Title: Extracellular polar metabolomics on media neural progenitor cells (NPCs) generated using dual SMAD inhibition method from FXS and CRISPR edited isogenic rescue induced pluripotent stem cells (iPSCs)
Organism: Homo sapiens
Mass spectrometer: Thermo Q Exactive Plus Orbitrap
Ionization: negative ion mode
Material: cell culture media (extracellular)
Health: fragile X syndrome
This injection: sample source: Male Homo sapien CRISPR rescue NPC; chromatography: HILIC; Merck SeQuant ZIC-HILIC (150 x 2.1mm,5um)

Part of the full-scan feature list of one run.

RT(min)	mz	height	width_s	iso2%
0.11	106.040	1.1e7	6	-
0.18	131.035	1.0e6	12	-
0.30	80.964	7.9e5	12	-
0.32	106.040	1.5e7	14	-
0.32	91.029	1.9e6	14	-
0.32	131.035	1.4e6	6	-
0.32	75.007	9.3e5	23	-
0.40	134.046	5.1e6	29	-
0.49	75.007	9.2e5	16	-
0.52	131.035	1.1e6	4	-
0.52	134.035	1.1e6	10	-
0.64	80.964	7.7e5	17	-
0.71	116.927	2.6e6	6	-
0.73	106.040	8.9e6	6	-
0.83	94.979	8.9e6	4	-
0.83	131.035	9.0e5	6	-
0.85	75.007	8.9e5	46	-
0.90	134.046	4.9e6	7	-
1.00	94.979	9.1e6	9	-
1.00	131.035	1.4e6	12	-
1.05	154.946	1.4e6	39	-
1.07	134.046	5.0e6	10	-
1.07	80.964	8.2e5	33	-
1.17	106.040	1.2e7	9	-
1.17	107.035	6.2e6	103	-
1.17	91.029	1.6e6	36	-
1.17	131.035	1.2e6	7	-
1.41	131.035	7.5e5	10	-
1.43	134.046	4.8e6	7	-
1.50	106.040	9.1e6	6	-
1.50	80.964	7.5e5	20	-
1.50	131.035	7.3e5	6	-
1.55	134.046	4.9e6	9	-
1.67	131.035	1.2e6	6	-
1.67	75.007	8.9e5	17	-
1.67	80.964	7.4e5	13	-
1.82	106.040	1.0e7	16	-
1.82	131.035	1.1e6	6	-
1.84	94.979	9.2e6	9	-
1.84	134.046	4.4e6	9	-
1.84	265.148	3.5e6	7	4
1.84	297.153	1.6e6	8	4
1.91	131.035	7.9e5	6	-
1.94	248.080	1.6e6	9	-
1.94	236.096	7.8e6	7	5
1.94	374.245	1.6e6	9	-
1.96	94.979	7.9e6	20	-
1.98	199.170	1.1e6	10	-
1.98	131.035	8.6e5	6	-
2.01	75.007	9.2e5	25	-
2.06	171.138	8.8e5	9	-
2.11	157.122	1.2e6	14	-
2.11	80.964	7.8e5	39	-
2.18	143.107	3.0e7	10	-
2.18	131.035	1.5e6	6	-
2.25	131.034	7.5e5	7	-
2.30	203.001	1.2e6	9	-
2.30	391.286	8.9e5	7	4
2.39	129.055	3.9e7	9	-
2.42	213.963	1.3e7	10	9
2.42	91.029	1.9e6	39	-
2.42	131.035	1.8e6	4	-
2.42	112.984	1.6e6	14	-
2.42	115.075	1.4e6	6	-
2.47	94.979	8.6e6	11	-
2.49	116.906	3.0e7	11	104
2.49	120.900	1.0e7	11	12
2.49	160.896	9.0e6	11	98
2.49	164.890	3.0e6	10	-
2.49	172.990	1.8e6	10	-
2.49	134.006	1.0e6	7	-
2.49	224.894	7.4e5	10	-
2.51	134.046	4.8e6	22	-
2.54	135.044	2.6e6	11	-
2.56	106.040	9.3e6	17	-
2.56	107.035	4.4e6	14	-
2.56	131.035	1.0e6	7	-
2.58	180.033	5.5e6	14	4
2.61	134.046	4.7e6	10	-
2.63	89.023	1.8e6	14	-
2.66	80.964	7.9e5	33	-
2.68	94.979	9.5e6	6	-
2.75	91.029	2.0e6	30	-
2.75	131.035	1.7e6	9	-
2.75	121.051	1.7e6	26	-
2.75	134.035	1.4e6	29	-
2.75	92.024	1.3e6	26	-
2.75	105.045	1.2e6	32	-
2.75	136.050	1.2e6	24	-
2.75	122.035	1.1e6	10	-
2.75	163.062	1.1e6	24	-
2.75	159.067	1.0e6	26	-
2.75	123.055	9.4e5	43	-
2.75	107.043	9.2e5	26	-
2.75	150.066	9.0e5	62	-
2.75	147.067	8.5e5	26	-
2.75	81.044	7.8e5	34	-
2.75	175.062	7.6e5	26	-
2.78	83.024	3.5e6	32	-
2.78	82.028	1.3e6	30	-
2.78	82.040	8.3e5	16	-
2.78	124.050	7.7e5	29	-
2.80	94.979	9.9e6	6	-
2.80	154.946	1.8e6	26	-
2.82	115.039	1.8e6	20	-
2.87	232.924	1.0e6	34	-
2.87	116.927	8.8e5	40	-
2.87	194.905	8.5e5	164	-
2.90	106.040	9.6e6	6	-
2.90	131.035	9.5e5	6	-
2.97	94.979	9.8e6	27	-
3.04	106.040	1.6e7	11	-
3.04	107.035	8.3e6	26	-
3.04	118.040	1.8e6	26	-
3.04	157.051	1.5e6	14	-
3.04	171.067	1.5e6	26	-
3.04	130.040	1.4e6	14	-
3.04	133.051	1.2e6	24	-
3.04	186.078	9.3e5	26	-
3.06	131.035	2.0e6	10	23
3.09	82.945	2.5e6	4	-
3.14	82.945	9.6e6	4	-
3.14	84.942	6.5e6	6	-
3.14	135.011	1.8e6	16	5
3.14	131.035	1.0e6	6	-
3.14	176.020	8.1e5	14	-
3.16	75.007	7.5e5	7	-
3.16	353.049	3.1e7	14	4
3.18	86.939	1.3e6	13	-
3.21	126.935	3.1e7	13	69
3.21	82.945	1.1e7	10	69
3.21	130.929	3.5e6	13	-
3.25	121.040	1.2e6	20	-
3.25	131.035	1.1e6	7	-
3.28	75.007	8.5e5	9	-
3.35	94.979	1.0e7	4	-
3.35	161.045	2.5e6	145	-
3.35	116.927	8.3e5	79	-
3.37	131.035	1.1e6	7	-
3.45	106.040	9.8e6	10	-
3.45	131.035	9.8e5	6	-
3.47	94.979	1.0e7	12	-
3.47	154.946	2.1e6	30	-
3.57	80.964	8.3e5	80	-
3.59	106.040	9.4e6	7	-
3.59	203.001	1.1e6	11	5
3.59	87.044	8.0e5	29	-
3.61	168.066	3.4e6	4	-
3.66	134.046	4.1e6	11	-
3.66	131.035	1.0e6	7	-
3.73	168.066	7.8e6	14	-
3.73	150.055	1.9e6	16	-
3.76	152.001	1.7e6	16	-
3.78	106.040	1.1e7	9	-
3.78	94.979	1.0e7	6	-
3.78	107.035	6.1e6	7	-
3.83	131.035	1.7e6	7	-
3.83	91.029	1.6e6	24	-
3.83	133.051	1.0e6	9	-
3.83	93.008	7.7e5	83	-
3.88	134.046	4.1e6	6	-
3.92	154.946	2.1e6	14	-
4.02	131.035	1.1e6	10	-
4.04	134.046	4.2e6	10	-
4.07	94.979	1.1e7	9	-
4.12	106.040	1.2e7	12	-
4.12	131.035	1.2e6	7	-
4.19	94.979	1.1e7	10	-
4.21	87.007	4.1e6	19	-
4.21	131.035	1.3e6	7	-
4.24	94.971	8.9e5	7	-
4.26	220.101	3.0e6	19	4
4.26	92.974	2.5e6	12	-
4.31	110.975	1.5e6	9	-
4.33	106.040	1.2e7	9	-
4.36	94.979	1.2e7	13	-
4.36	76.969	3.5e6	76	-
4.38	134.046	4.3e6	6	-
4.38	75.007	9.4e5	68	-
4.43	106.040	8.4e6	4	-
4.45	218.103	1.5e7	22	-
4.48	134.046	4.3e6	6	-
4.55	94.979	1.2e7	4	-
4.55	133.013	7.7e5	136	-
4.57	106.040	1.1e7	9	-
4.57	82.953	2.8e6	9	-
4.57	131.035	1.1e6	12	-
4.57	84.950	1.1e6	12	-
4.62	154.946	2.2e6	23	-
4.64	94.979	1.3e7	9	-
4.67	107.035	8.1e6	6	-
4.67	145.051	3.3e6	7	-
4.67	82.028	1.5e6	10	-
4.67	81.044	8.6e5	40	-
4.67	75.007	8.5e5	43	-
4.69	91.029	1.9e6	26	-
4.69	131.035	1.6e6	6	-
4.69	134.035	1.5e6	7	-
4.69	133.051	1.1e6	42	-
4.69	123.055	9.2e5	39	-
